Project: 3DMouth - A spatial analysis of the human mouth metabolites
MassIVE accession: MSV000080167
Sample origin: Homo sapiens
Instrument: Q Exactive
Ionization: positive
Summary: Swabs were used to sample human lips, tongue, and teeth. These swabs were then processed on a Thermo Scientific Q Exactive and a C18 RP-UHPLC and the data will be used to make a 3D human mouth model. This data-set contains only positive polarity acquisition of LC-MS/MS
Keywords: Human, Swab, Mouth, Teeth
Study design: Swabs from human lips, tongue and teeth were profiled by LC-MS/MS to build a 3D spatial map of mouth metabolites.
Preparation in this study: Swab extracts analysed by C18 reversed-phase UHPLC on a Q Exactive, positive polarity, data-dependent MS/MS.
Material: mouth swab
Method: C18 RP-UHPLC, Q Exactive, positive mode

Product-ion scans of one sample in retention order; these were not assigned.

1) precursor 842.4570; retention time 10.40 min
trace (<10%): 95.0173 104.0802 147.0491 133.0861 299.0616 225.0427 91.0587
minor (10-30%): 147.1034 89.0602
dominant (>70%): 103.0757

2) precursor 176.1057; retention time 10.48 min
trace (<10%): 108.0684 136.0854 161.0819 93.0451 153.0894 120.0557 122.0714 136.0739
minor (10-30%): 95.0608 94.0529
major (30-70%): 176.1056 134.0712 82.0530
dominant (>70%): 135.0790

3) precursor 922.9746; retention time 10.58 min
trace (<10%): 147.0471 104.0803 225.0428 95.0162 299.0641 133.0861 167.0556 91.0587
minor (10-30%): 147.1014 89.0601
dominant (>70%): 103.0757

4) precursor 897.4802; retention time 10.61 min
trace (<10%): 95.0163 147.0492 133.0874 225.0464 309.2841 104.0800 91.0587 299.0655
minor (10-30%): 147.1014 89.0601
dominant (>70%): 103.0757

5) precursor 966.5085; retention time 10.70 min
trace (<10%): 133.0862 95.0173 147.0487 91.0587 225.0459 299.0659 104.0799
minor (10-30%): 147.1012 89.0611
dominant (>70%): 103.0756

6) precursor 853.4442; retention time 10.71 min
trace (<10%): 95.0174 147.0490 104.0802 117.0922
minor (10-30%): 147.1013 89.0611
dominant (>70%): 103.0757

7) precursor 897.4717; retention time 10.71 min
trace (<10%): 95.0173 309.2799 104.0790 147.0491 133.0877 299.0675 91.0587 167.0573
minor (10-30%): 147.1033 89.0602
dominant (>70%): 103.0757

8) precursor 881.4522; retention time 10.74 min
trace (<10%): 95.0173 104.0802 225.0462 91.0587 133.0877 299.0656 167.0575
minor (10-30%): 147.1015 89.0601 147.0471
dominant (>70%): 103.0756

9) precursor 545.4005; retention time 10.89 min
trace (<10%): 271.3184
minor (10-30%): 201.2406
major (30-70%): 270.3151
dominant (>70%): 200.2371

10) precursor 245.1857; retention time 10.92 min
trace (<10%): 198.2214 116.9723 236.8957 155.9745 239.8784 155.0700 135.9699
minor (10-30%): 118.9675 240.8739 230.8898 212.8792 158.1173 117.9596 234.9000
major (30-70%): 245.1855 235.8951
dominant (>70%): 124.0870 114.0915

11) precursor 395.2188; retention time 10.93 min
minor (10-30%): 367.2045 332.1847 203.0244 145.0175 131.0016 334.8170 116.9861
major (30-70%): 349.1867 177.0059 130.1605 173.0103 116.9733 332.8224 330.8244 333.1793
dominant (>70%): 331.1762 189.0055 174.9922

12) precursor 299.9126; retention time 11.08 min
minor (10-30%): 254.8872 236.8780 241.8800 295.8933 208.8837 84.9603 213.8857 123.0919 226.8964 224.9013 235.8743 220.8865 294.8887
major (30-70%): 215.9014 276.9017 267.8965 197.8910
dominant (>70%): 253.8803

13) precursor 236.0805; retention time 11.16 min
trace (<10%): 219.9330 173.0808 214.9264 84.9610 193.0995 111.0457 155.9766 185.9304
minor (10-30%): 155.0702 203.9383 201.9224 231.9330 183.9124 214.0886 163.0279
major (30-70%): 236.0805 169.9328
dominant (>70%): 213.9225

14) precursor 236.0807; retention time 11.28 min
trace (<10%): 219.9362 163.0298 113.9651 214.0886 173.0833 193.0998 214.9279 185.9306 111.0455 217.1100
minor (10-30%): 236.0807 201.9223 155.0702 203.9384 231.9327 183.9147
major (30-70%): 169.9326
dominant (>70%): 213.9225

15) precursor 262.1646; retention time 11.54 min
trace (<10%): 83.0504 217.1086 226.8963 197.8929 95.0871 174.0871 113.9646
minor (10-30%): 215.9043 111.0454 149.0247 213.8882 180.8910 84.9609 129.0559
major (30-70%): 253.8803 156.0758 173.0832
dominant (>70%): 155.0723

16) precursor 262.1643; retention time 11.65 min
trace (<10%): 83.0503 215.9036 86.0928 173.0704 129.0553 235.0423
minor (10-30%): 156.0756 84.9607 197.8925 213.8880 195.8774 149.0244
major (30-70%): 253.8850 173.0834 111.0455
dominant (>70%): 155.0701

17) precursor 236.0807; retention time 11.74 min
trace (<10%): 185.9280 214.9262 219.9337 214.0885 163.0301 173.0830
minor (10-30%): 203.9380 183.9119 231.9329 201.9225 236.0803 155.0702
major (30-70%): 169.9328
dominant (>70%): 213.9223

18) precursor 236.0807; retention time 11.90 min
trace (<10%): 219.9333 214.9230 163.0293 111.0455 173.0836 185.9306 214.0891
minor (10-30%): 203.9381 201.9223 236.0803 183.9120 231.9331 155.0702
major (30-70%): 169.9328
dominant (>70%): 213.9223
